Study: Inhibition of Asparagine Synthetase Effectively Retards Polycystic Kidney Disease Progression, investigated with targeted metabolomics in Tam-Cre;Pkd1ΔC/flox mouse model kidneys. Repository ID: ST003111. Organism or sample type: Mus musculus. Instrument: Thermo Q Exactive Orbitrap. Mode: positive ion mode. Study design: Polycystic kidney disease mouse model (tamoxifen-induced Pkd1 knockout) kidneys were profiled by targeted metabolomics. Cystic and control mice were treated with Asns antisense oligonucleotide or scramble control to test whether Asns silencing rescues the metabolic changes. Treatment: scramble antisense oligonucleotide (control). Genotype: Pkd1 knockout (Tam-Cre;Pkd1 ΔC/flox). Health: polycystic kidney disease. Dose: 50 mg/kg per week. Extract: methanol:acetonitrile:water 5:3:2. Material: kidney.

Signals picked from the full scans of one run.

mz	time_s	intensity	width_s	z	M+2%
182.985	52	7.2e5	17	-	-
309.089	52	2.6e5	2	-	-
179.048	52	2.2e5	2	-	-
405.009	52	2.2e5	14	-	-
137.988	52	2.1e5	11	-	-
126.972	52	1.9e5	15	-	-
142.966	52	1.2e5	14	-	-
615.175	52	1.1e5	1	-	-
233.059	52	9.3e4	2	-	-
224.128	52	9.3e4	11	-	-
247.129	52	7.8e4	2	-	-
144.957	52	7.8e4	14	-	-
148.043	52	4.0e5	2	-	-
251.070	52	2.4e5	2	-	-
342.575	52	1.8e5	2	2	-
150.058	52	1.1e5	1	-	-
169.977	52	8.3e4	9	-	-
170.065	52	7.9e4	2	-	-
215.016	53	5.0e5	2	-	-
613.159	53	3.4e5	2	1	-
325.056	53	3.2e5	2	2	-
140.987	53	2.8e5	2	-	-
233.982	53	2.7e5	2	-	-
360.529	53	2.4e5	2	2	-
166.053	53	2.2e5	2	-	-
287.980	53	2.0e5	2	-	-
193.068	53	1.9e5	2	2	-
303.119	53	1.8e5	2	-	-
306.155	53	1.2e5	1	-	-
159.028	53	1.0e5	2	-	-
361.529	53	9.8e4	2	2	-
470.144	53	8.2e4	2	-	-
275.160	53	8.1e4	1	-	-
275.009	53	7.7e4	2	-	-
305.128	53	7.6e4	1	-	-
385.129	53	7.0e4	1	-	-
205.029	53	7.0e4	1	-	-
290.135	53	6.9e4	1	-	-
335.977	53	6.9e4	1	-	-
217.003	53	6.7e4	5	-	-
262.129	53	6.6e4	2	-	-
182.081	53	1.1e6	1	1	-
666.132	53	1.0e6	2	1	5
130.050	53	9.8e5	2	1	-
153.041	53	6.5e5	1	-	-
248.149	53	5.4e5	1	1	-
349.118	53	4.6e5	1	1	-
113.035	53	4.4e5	2	-	-
360.025	53	2.8e5	2	1	14
230.982	53	2.7e5	2	-	-
245.077	53	2.2e5	1	-	-
242.982	53	2.0e5	2	-	-
233.113	53	2.0e5	1	-	-
165.055	53	1.9e5	1	-	-
371.604	53	1.8e5	1	2	-
437.134	53	1.7e5	1	-	-
271.140	53	1.5e5	1	-	-
359.017	53	1.5e5	3	2	-
136.062	53	1.4e5	15	-	-
320.091	53	1.2e5	2	-	-
158.118	53	1.1e5	2	-	-
304.150	53	1.0e5	2	-	-
143.082	53	1.0e5	6	-	-
261.144	53	1.0e5	2	-	-
283.263	53	9.5e4	75	-	-
128.951	53	9.4e4	58	-	-
269.101	53	9.0e4	1	-	-
405.041	53	8.9e4	2	-	-
304.139	53	7.4e4	1	-	-
206.048	53	6.9e4	1	-	-
362.086	53	6.9e4	1	-	-
210.061	53	6.6e4	2	-	-
269.088	53	3.5e5	3	1	-
284.099	53	1.5e5	2	-	-
204.087	53	1.2e5	12	-	-
208.064	53	7.6e4	2	-	-
348.955	53	7.4e4	2	-	-
184.058	53	6.6e4	1	-	-
609.093	53	6.5e4	9	-	-
205.064	53	3.3e5	2	-	-
261.058	53	3.1e5	4	1	-
338.102	53	1.3e5	2	-	-
110.522	53	7.8e4	5	-	-
99.512	54	1.6e6	7	-	-
90.008	54	1.1e5	3	-	-
89.507	54	1.6e6	6	-	-
249.054	54	1.0e5	11	-	-
86.097	55	3.8e5	10	-	-
190.988	55	2.7e5	14	-	-
170.982	55	1.4e5	13	-	-
173.977	55	6.6e4	14	-	-
168.013	56	7.3e4	9	-	-
213.980	56	1.7e5	9	-	-
173.980	56	1.1e5	13	1	-
244.998	56	9.8e4	7	-	-
99.014	56	2.1e5	5	-	-
214.004	57	1.4e5	15	-	-
90.008	58	9.9e4	5	-	-
176.038	58	1.2e5	9	-	-
291.070	60	1.2e5	4	-	-
128.904	60	6.0e4	58	-	-
131.082	60	6.9e4	44	-	-
276.144	61	1.4e5	3	-	-
258.977	61	9.4e4	8	-	-
110.522	61	9.3e4	5	-	-
235.961	61	6.0e4	8	-	-
162.058	62	6.8e5	9	1	4
173.078	62	1.0e5	9	-	-
260.149	62	2.0e5	3	-	-
314.091	62	2.0e5	2	2	-
464.081	62	1.1e5	3	-	-
110.522	62	9.0e4	2	-	-
99.014	63	2.8e5	9	-	-
90.008	63	9.4e4	1	-	-
99.056	63	6.9e4	59	-	-
262.165	64	2.7e5	4	1	-
100.011	64	6.3e5	60	-	-
82.537	64	5.6e5	58	-	-
110.522	64	9.9e4	1	-	-
153.066	64	7.4e4	10	-	-
112.528	65	1.7e5	69	-	-
232.980	65	1.5e5	6	-	-
322.107	66	4.8e5	10	1	5
81.521	66	4.5e5	55	-	-
94.045	66	2.0e5	49	-	-
90.009	67	1.1e5	5	-	-
83.536	67	7.1e4	45	-	-
121.065	68	4.2e5	58	-	-
250.093	68	1.3e5	6	-	-
143.040	68	9.5e4	44	-	-
110.522	69	1.1e5	10	-	-
247.129	70	6.5e4	14	-	-
91.028	70	7.4e4	24	-	-
90.009	71	1.1e5	6	-	-
73.532	72	1.0e5	29	-	-
87.004	75	1.9e5	53	-	-
90.009	75	1.2e5	16	-	-
91.028	76	6.3e4	4	-	-
99.014	76	2.7e5	8	-	-
167.999	76	5.9e4	51	-	-
176.013	76	1.3e5	46	-	-
99.014	79	2.5e5	3	-	-
90.526	79	1.1e6	53	-	-
119.086	79	6.1e5	64	-	-
162.998	79	6.4e4	36	-	-
83.038	81	6.4e4	43	-	-
151.035	81	7.6e4	59	-	-
70.013	81	1.5e5	47	-	-
116.962	81	6.1e4	56	-	-
91.028	81	6.4e4	21	-	-
223.064	82	9.9e4	54	-	-
148.019	83	6.0e4	51	-	-
130.008	83	9.2e4	50	-	-
158.964	83	8.0e4	2	-	-
174.977	83	5.9e4	39	-	-
125.986	84	1.2e5	59	-	-
167.090	84	7.4e4	18	-	-
87.081	85	2.3e5	50	-	-
297.082	85	1.6e5	54	-	-
101.096	85	1.3e5	54	-	-
119.528	85	8.6e4	56	-	-
154.967	85	6.8e4	51	-	-
166.086	86	9.1e5	17	-	-
159.969	86	3.1e5	60	-	-
120.081	86	9.9e4	19	-	-
219.080	86	9.1e4	19	-	-
110.542	86	6.3e4	44	-	-
99.014	86	2.8e5	6	-	-
79.018	86	2.2e5	48	-	-
158.003	86	5.2e5	47	-	-
149.956	87	4.7e5	31	-	-
130.967	87	4.5e5	46	-	-
113.528	87	8.9e4	43	-	-
161.970	87	6.9e4	56	-	-
96.961	87	6.8e4	44	-	-
290.160	87	6.7e4	6	-	-
110.522	89	8.7e4	2	-	-
259.402	89	6.5e4	32	-	-
236.939	91	2.5e5	42	-	-
101.509	91	1.2e5	53	-	-
99.014	92	2.5e5	7	-	-
110.522	92	9.7e4	1	-	-
254.949	93	1.1e5	41	-	-
110.522	93	8.4e4	2	-	-
283.370	93	6.9e4	18	-	-
171.993	95	6.9e5	46	-	-
266.884	95	2.1e5	46	-	-
255.376	95	1.6e5	33	-	-
110.522	95	9.7e4	4	-	-
143.959	95	6.4e4	58	-	-
146.081	96	1.3e5	21	-	-
90.008	96	1.0e5	2	-	-
148.977	97	4.7e5	44	-	-
292.376	97	3.2e5	39	-	-
114.972	97	3.3e5	47	-	-
84.045	99	5.2e5	56	-	-
200.972	99	2.1e5	59	-	-
217.003	99	7.3e4	44	-	-
90.008	99	8.8e4	2	-	-
110.522	100	9.8e4	3	-	-
90.008	100	9.7e4	3	-	-
159.965	100	1.5e5	44	-	-
99.044	100	6.5e4	58	-	-
176.972	101	1.0e6	45	-	-
156.966	101	2.9e5	45	-	-
204.967	101	2.3e5	34	-	-
301.888	102	7.9e4	16	-	-
258.887	102	7.5e4	34	-	-
184.961	102	1.1e5	41	-	-
194.118	102	2.5e5	2	-	-
110.522	102	9.0e4	2	-	-
217.105	103	1.8e5	2	-	-
89.507	103	1.6e6	1	-	-
210.112	103	6.8e4	3	-	-
497.116	103	4.3e5	1	2	-
220.118	103	3.4e5	2	-	-
247.167	103	2.8e5	1	1	-
384.115	103	1.1e5	1	-	-
371.037	104	2.6e5	2	2	-
173.078	104	1.4e5	2	-	-
332.590	104	1.2e5	1	-	-
344.582	104	6.2e5	1	2	-
359.104	104	2.5e5	2	-	-
688.156	104	1.9e5	2	1	-
178.123	104	1.8e5	2	-	-
394.164	104	1.8e5	1	-	-
393.169	104	2.5e5	1	-	-
243.183	104	1.6e5	2	-	-
411.020	104	6.5e4	2	-	-
248.095	104	2.1e5	1	-	-
184.058	104	1.1e5	4	-	-
110.020	105	1.5e6	52	-	-
176.074	105	1.3e6	1	-	-
423.197	105	3.4e5	1	1	-
256.850	105	1.6e5	1	-	-
221.170	105	8.3e4	1	-	-
230.140	105	7.4e4	1	-	-
318.166	105	7.8e5	1	1	-
382.077	105	7.6e5	1	1	-
710.078	105	6.4e5	1	-	-
709.935	105	5.6e5	1	-	-
828.089	105	4.4e5	1	3	-
710.221	105	3.9e5	1	-	-
827.922	105	3.6e5	1	3	-
709.792	105	3.3e5	1	-	-
710.364	105	2.4e5	1	-	-
621.319	105	1.8e5	1	-	-
166.086	105	1.4e5	1	-	-
90.009	105	1.1e5	5	-	-
203.139	105	8.7e4	2	-	-
392.149	105	7.4e4	1	-	-
112.520	105	6.8e4	3	-	-
149.956	105	8.3e5	15	-	-
217.105	105	4.5e5	1	-	-
275.889	105	3.2e5	41	-	-
195.123	105	2.6e5	1	-	-
311.160	105	1.3e5	1	-	-
158.959	105	9.6e4	2	-	-
621.569	105	9.6e4	1	-	-
407.185	106	6.9e5	1	-	-
303.884	106	6.3e5	38	1	-
314.092	106	3.9e5	1	1	-
304.175	106	3.6e5	1	-	-
229.155	106	3.5e5	2	-	-
299.095	106	2.4e5	1	-	-
110.522	106	1.7e5	3	-	-
457.182	106	1.3e5	1	-	-
247.129	106	6.2e4	2	-	-
255.134	106	5.8e4	2	-	-
304.150	106	7.2e5	1	-	-
284.207	106	4.0e5	1	-	-
99.014	106	2.6e5	14	-	-
287.160	106	1.3e5	2	-	-
238.107	106	6.0e4	1	-	-
344.182	106	5.9e4	1	-	-
256.175	106	8.1e5	1	1	-
276.180	106	3.7e5	1	-	-
299.161	106	2.6e5	1	-	-
294.861	106	2.1e5	2	-	-
159.047	106	1.8e5	1	-	-
277.105	106	1.6e5	1	-	-
259.202	106	1.2e5	1	-	-
289.212	106	9.4e4	1	-	-
291.378	106	8.8e4	5	-	-
255.090	106	7.1e4	1	-	-
276.158	106	1.1e6	1	-	-
306.169	106	5.9e5	1	2	-
275.110	106	3.0e5	1	-	-
319.223	106	1.4e5	1	-	-
253.128	106	1.4e5	1	-	-
237.123	106	8.8e4	2	-	-
270.155	106	6.8e4	1	-	-
126.055	106	6.4e4	66	-	-
265.886	106	6.2e4	6	-	-
178.134	107	7.3e5	1	-	-
231.170	107	5.3e5	1	1	-
174.149	107	2.9e5	1	-	-
274.111	107	2.4e5	1	-	-
317.207	107	2.0e5	1	-	-
204.069	107	1.4e5	2	-	-
148.958	107	1.3e5	9	-	-
217.155	107	1.2e5	1	-	-
300.700	107	1.2e5	1	-	-
181.072	107	7.2e4	1	-	-
279.047	107	7.1e4	1	-	-
203.091	107	6.1e4	1	-	-
286.140	107	6.0e4	1	-	-
346.197	107	6.0e4	1	-	-
199.988	107	7.6e5	42	-	-
319.139	107	7.4e5	1	1	-
328.233	107	4.3e5	1	-	-
348.070	107	4.1e5	2	1	-
206.048	107	4.0e5	2	-	-
321.131	107	1.9e5	1	-	-
457.112	107	1.6e5	1	-	-
227.983	107	1.5e5	12	-	-
359.131	107	1.3e5	1	-	-
401.203	107	1.3e5	1	-	-
229.118	107	1.2e5	1	-	-
218.085	107	1.1e5	1	-	-
125.096	107	9.7e4	2	-	-
183.101	107	6.0e4	5	-	-
206.045	107	1.5e6	1	1	-
276.126	107	5.4e5	1	-	-
358.197	107	4.8e5	1	-	-
175.126	107	4.5e5	1	-	-
439.101	107	3.8e5	2	1	-
180.102	107	2.8e5	1	-	-
314.181	107	2.6e5	1	-	-
99.081	107	2.6e5	2	-	-
297.154	107	1.5e5	1	-	-
360.202	107	1.4e5	1	-	-
786.165	107	1.2e5	3	1	-
197.128	107	7.9e4	1	-	-
236.095	107	6.3e4	1	-	-
349.183	107	1.6e6	1	1	-
327.201	107	1.5e6	1	1	-
190.107	107	1.0e6	1	-	-
157.084	107	4.2e5	2	-	-
172.097	107	3.0e5	1	-	-
265.155	107	3.0e5	1	-	-
420.041	107	2.4e5	3	2	-
212.089	107	2.4e5	1	-	-
223.105	107	2.1e5	1	-	-
244.154	107	1.9e5	1	-	-
365.157	107	1.7e5	1	-	-
372.259	107	1.6e5	1	-	-
262.165	107	9.7e4	2	-	-
334.140	108	1.5e6	1	-	-
393.209	108	1.1e6	1	1	-
371.228	108	9.3e5	1	-	-
360.213	108	4.1e5	1	-	-
135.102	108	3.5e5	2	-	-
358.207	108	3.5e5	1	-	-
263.139	108	3.3e5	2	-	-
377.146	108	3.3e5	1	-	-
262.111	108	2.9e5	1	-	-
363.163	108	2.5e5	1	-	-
284.111	108	1.9e5	1	-	-
239.139	108	1.6e5	1	-	-
204.087	108	1.5e5	1	-	-
714.560	108	1.4e5	1	-	-
195.076	108	1.1e5	2	-	-
220.100	108	1.1e5	2	-	-
253.180	108	1.1e5	1	-	-
406.164	108	8.5e4	1	-	-
251.139	108	7.9e4	2	-	-
467.163	108	7.4e4	1	-	-
270.910	108	7.2e4	4	-	-
259.075	108	6.9e4	2	-	-
235.169	108	5.9e4	1	-	-
245.186	108	6.6e5	1	1	-
402.233	108	3.2e5	1	-	-
217.097	108	2.6e5	1	-	-
779.611	108	2.2e5	1	-	-
714.727	108	1.9e5	1	-	-
407.189	108	1.7e5	1	-	-
462.190	108	1.6e5	1	-	-
714.810	108	1.5e5	1	-	-
714.644	108	1.5e5	1	-	-
779.519	108	1.5e5	1	-	-
779.428	108	1.4e5	2	-	-
857.571	108	1.3e5	1	-	-
779.701	108	1.3e5	1	-	-
857.370	108	1.2e5	2	-	-
857.470	108	1.2e5	2	-	-
302.150	108	1.1e5	1	-	-
342.191	108	1.1e5	1	-	-
318.165	108	1.1e5	2	-	-
190.050	108	7.8e5	1	1	-
437.236	108	7.6e5	1	-	-
415.254	108	7.0e5	1	-	-
428.189	108	6.8e5	1	1	-
275.160	108	5.7e5	1	-	-
130.159	108	4.2e5	1	-	-
446.260	108	2.3e5	1	-	-
425.159	108	1.4e5	1	-	-
250.111	108	1.3e5	1	-	-
524.234	108	1.1e5	1	-	-
516.302	108	1.0e5	1	-	-
